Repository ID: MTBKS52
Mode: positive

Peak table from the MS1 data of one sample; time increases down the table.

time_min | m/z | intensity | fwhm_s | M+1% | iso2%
13.83 | 263.232 | 4.7e1 | 6 | - | -
13.83 | 418.219 | 2.3e1 | 5 | - | -
13.83 | 113.970 | 1.8e1 | 5 | - | -
13.83 | 336.315 | 1.6e1 | 4 | - | -
13.83 | 165.992 | 1.5e1 | 5 | - | -
13.83 | 517.344 | 2.2e1 | 3 | - | -
13.84 | 747.365 | 3.2e1 | 3 | - | -
13.84 | 110.024 | 2.0e1 | 9 | - | -
13.84 | 241.877 | 1.7e1 | 4 | - | -
13.85 | 140.997 | 4.5e1 | 21 | - | -
13.85 | 112.520 | 3.9e1 | 29 | - | -
13.85 | 491.141 | 2.9e1 | 8 | - | -
13.85 | 465.228 | 2.6e1 | 4 | - | -
13.85 | 438.365 | 1.5e1 | 6 | - | -
13.86 | 457.203 | 3.3e1 | 9 | - | -
13.86 | 385.273 | 2.5e1 | 3 | - | -
13.87 | 465.236 | 1.8e1 | 4 | - | -
13.89 | 115.970 | 3.2e1 | 23 | - | -
13.90 | 111.523 | 5.0e1 | 22 | - | -
13.90 | 158.963 | 1.9e1 | 3 | - | -
13.93 | 245.873 | 1.8e1 | 5 | - | -
13.94 | 417.218 | 5.4e1 | 13 | - | -
13.94 | 101.077 | 2.3e1 | 3 | - | -
13.95 | 241.882 | 1.5e1 | 5 | - | -
13.95 | 117.965 | 1.4e1 | 16 | - | -
13.97 | 284.906 | 1.9e1 | 6 | - | -
13.98 | 100.017 | 2.4e1 | 26 | - | -
13.98 | 839.433 | 1.9e1 | 2 | - | -
13.99 | 617.368 | 3.8e1 | 3 | - | -
14.00 | 184.983 | 6.4e1 | 36 | - | -
14.00 | 600.375 | 4.0e1 | 4 | 45 | -
14.00 | 550.345 | 2.7e1 | 5 | - | -
14.00 | 634.377 | 1.8e1 | 4 | - | -
14.00 | 143.961 | 6.0e1 | 32 | - | -
14.01 | 618.362 | 2.0e1 | 3 | - | -
14.02 | 186.976 | 3.2e1 | 5 | - | -
14.04 | 145.960 | 2.2e1 | 3 | - | -
14.04 | 491.129 | 2.2e1 | 3 | - | -
14.04 | 158.969 | 2.0e1 | 3 | - | -
14.04 | 245.878 | 1.8e1 | 5 | - | -
14.05 | 243.878 | 5.1e1 | 7 | - | -
14.05 | 311.241 | 2.4e1 | 6 | - | -
14.05 | 165.987 | 2.2e1 | 4 | - | -
14.06 | 141.983 | 4.7e1 | 12 | - | -
14.06 | 485.078 | 2.7e1 | 3 | - | -
14.06 | 457.201 | 2.4e1 | 3 | - | -
14.06 | 142.991 | 2.0e1 | 12 | - | -
14.06 | 486.079 | 1.7e1 | 4 | - | -
14.07 | 245.221 | 4.4e1 | 3 | - | -
14.09 | 111.523 | 5.7e1 | 31 | - | -
14.10 | 186.975 | 3.7e1 | 8 | - | -
14.10 | 311.248 | 2.2e1 | 7 | - | -
14.10 | 399.274 | 1.4e1 | 3 | - | -
14.11 | 353.302 | 2.5e1 | 4 | - | -
14.11 | 101.074 | 2.2e1 | 9 | - | -
14.11 | 113.018 | 3.3e1 | 39 | - | -
14.11 | 112.524 | 2.8e1 | 4 | - | -
14.11 | 182.965 | 2.6e1 | 4 | - | -
14.13 | 284.901 | 2.0e1 | 6 | - | -
14.14 | 243.879 | 4.4e1 | 11 | - | -
14.14 | 611.322 | 2.7e1 | 3 | - | -
14.14 | 195.132 | 2.5e1 | 3 | - | -
14.15 | 333.137 | 7.4e1 | 4 | - | -
14.15 | 332.130 | 3.8e1 | 5 | - | -
14.15 | 616.374 | 3.7e1 | 3 | - | -
14.15 | 109.104 | 3.0e1 | 4 | - | -
14.16 | 261.210 | 7.5e1 | 5 | - | -
14.18 | 186.978 | 3.3e1 | 4 | - | -
14.19 | 182.962 | 3.5e1 | 6 | - | -
14.21 | 743.435 | 8.1e1 | 4 | - | -
14.21 | 273.067 | 4.2e1 | 5 | - | -
14.21 | 816.310 | 3.4e1 | 2 | - | -
14.22 | 736.376 | 7.0e1 | 4 | - | -
14.22 | 707.342 | 6.6e1 | 4 | 54 | -
14.22 | 806.315 | 4.8e1 | 4 | - | -
14.22 | 867.238 | 4.6e1 | 4 | - | -
14.22 | 1095.047 | 4.1e1 | 3 | 116 | -
14.22 | 1443.765 | 3.6e1 | 3 | - | -
14.22 | 831.218 | 3.3e1 | 3 | - | -
14.22 | 668.340 | 2.7e1 | 6 | - | -
14.22 | 489.323 | 2.6e1 | 6 | - | -
14.22 | 272.183 | 2.4e1 | 4 | - | -
14.22 | 649.346 | 4.7e1 | 6 | 37 | -
14.22 | 336.249 | 4.3e1 | 4 | - | -
14.22 | 487.304 | 3.4e1 | 4 | - | -
14.22 | 867.250 | 3.2e1 | 6 | - | -
14.22 | 609.327 | 1.7e1 | 4 | - | -
14.26 | 457.208 | 1.7e1 | 3 | - | -
14.27 | 729.445 | 8.6e1 | 4 | - | -
14.27 | 742.455 | 4.8e1 | 3 | - | -
14.27 | 533.377 | 8.7e1 | 2 | - | -
14.27 | 768.338 | 5.1e1 | 4 | - | -
14.27 | 335.134 | 3.7e1 | 3 | - | -
14.27 | 770.328 | 2.9e1 | 3 | - | -
14.27 | 434.226 | 2.8e1 | 4 | - | -
14.27 | 807.322 | 2.7e1 | 7 | - | -
14.27 | 254.079 | 2.0e1 | 3 | - | -
14.28 | 433.216 | 8.4e1 | 4 | - | -
14.28 | 768.324 | 5.4e1 | 3 | - | -
14.28 | 269.165 | 2.1e1 | 5 | - | -
